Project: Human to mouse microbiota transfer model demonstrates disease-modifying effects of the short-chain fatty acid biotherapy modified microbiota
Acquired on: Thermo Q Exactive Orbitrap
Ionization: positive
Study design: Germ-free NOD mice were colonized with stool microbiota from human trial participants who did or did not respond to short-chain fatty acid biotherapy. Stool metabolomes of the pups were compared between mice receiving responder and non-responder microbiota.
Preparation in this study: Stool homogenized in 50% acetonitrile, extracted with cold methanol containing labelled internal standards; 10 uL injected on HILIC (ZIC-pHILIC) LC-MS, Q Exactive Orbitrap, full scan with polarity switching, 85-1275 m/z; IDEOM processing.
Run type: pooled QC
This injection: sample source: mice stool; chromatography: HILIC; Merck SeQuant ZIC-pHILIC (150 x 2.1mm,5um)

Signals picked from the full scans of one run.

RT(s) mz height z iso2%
282 364.270 2.6e6 - -
282 344.184 1.3e6 - -
283 549.292 5.8e6 1 -
286 377.268 1.6e6 - -
288 458.372 2.4e6 - -
288 245.227 1.6e6 - -
288 427.265 1.3e6 - -
288 440.361 1.2e6 - -
288 408.312 1.2e6 - -
288 264.241 1.2e6 - -
288 478.255 1.1e6 - -
288 396.186 1.1e6 - -
289 386.291 1.1e6 - -
290 374.327 4.1e6 1 -
290 421.316 2.8e6 - -
290 423.362 1.9e6 - -
290 459.383 1.4e6 - -
291 473.363 2.2e6 - -
291 491.373 1.5e6 1 -
291 472.352 1.5e6 - -
291 498.290 1.3e6 - -
291 501.321 1.2e6 - -
293 337.274 4.5e6 1 -
293 518.351 2.8e6 - -
293 520.368 2.1e6 - -
293 504.370 1.5e6 - -
293 235.108 1.3e6 - -
293 171.113 1.2e6 - -
294 376.224 1.7e6 - -
294 310.274 1.6e6 - -
294 480.278 1.1e6 - -
294 487.343 1.1e6 - -
295 411.330 2.1e6 - -
295 438.299 1.4e6 - -
296 212.096 2.5e6 - -
296 441.201 2.2e6 - -
296 624.447 1.7e6 - -
296 425.310 1.7e6 - -
296 503.337 1.3e6 - -
296 339.193 1.2e6 - -
